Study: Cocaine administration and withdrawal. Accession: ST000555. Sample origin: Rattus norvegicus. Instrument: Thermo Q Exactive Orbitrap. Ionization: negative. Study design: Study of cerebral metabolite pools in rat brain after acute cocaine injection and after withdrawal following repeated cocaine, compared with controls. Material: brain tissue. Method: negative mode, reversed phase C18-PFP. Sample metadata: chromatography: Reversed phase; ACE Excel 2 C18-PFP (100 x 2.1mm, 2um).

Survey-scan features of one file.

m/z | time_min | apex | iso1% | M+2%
913.3 | 5.96 | 2.3e4 | - | -
541.5 | 5.96 | 1.9e4 | - | -
911.2 | 5.96 | 1.9e4 | - | -
227.2 | 5.96 | 1.9e4 | - | -
129.0 | 5.96 | 1.8e4 | - | -
955.6 | 5.96 | 1.7e4 | - | -
943.9 | 5.96 | 1.7e4 | - | -
731.6 | 5.96 | 1.7e4 | - | -
915.2 | 5.96 | 1.7e4 | - | -
957.5 | 5.96 | 1.4e4 | - | -
401.3 | 5.96 | 1.1e4 | - | -
601.6 | 5.96 | 1.1e4 | - | -
856.8 | 5.96 | 9.9e3 | - | -
908.8 | 5.96 | 9.6e3 | - | -
251.1 | 5.96 | 9.2e3 | - | -
838.6 | 5.96 | 8.5e3 | - | -
996.6 | 5.96 | 8.4e3 | - | -
793.5 | 5.96 | 8.0e3 | - | -
215.1 | 5.96 | 5.8e3 | - | -
789.5 | 5.97 | 4.0e4 | - | -
910.6 | 5.97 | 2.4e4 | 65 | -
620.0 | 5.97 | 1.8e4 | - | -
278.3 | 5.97 | 1.7e4 | - | -
942.1 | 5.97 | 1.6e4 | - | -
870.9 | 5.97 | 1.5e4 | - | -
827.9 | 5.97 | 1.5e4 | - | -
231.2 | 5.97 | 1.3e4 | - | -
853.2 | 5.97 | 1.3e4 | - | -
679.5 | 5.97 | 1.2e4 | - | -
448.5 | 5.97 | 1.2e4 | - | -
512.5 | 5.97 | 1.2e4 | 53 | -
686.4 | 5.97 | 1.1e4 | - | -
357.4 | 5.97 | 1.1e4 | - | -
609.5 | 5.97 | 1.0e4 | - | -
575.5 | 5.97 | 9.8e3 | - | -
935.0 | 5.97 | 8.4e3 | - | -
587.5 | 5.97 | 8.0e3 | - | -
496.3 | 5.97 | 7.8e3 | - | -
574.4 | 5.97 | 7.5e3 | - | -
433.5 | 5.97 | 6.7e3 | - | -
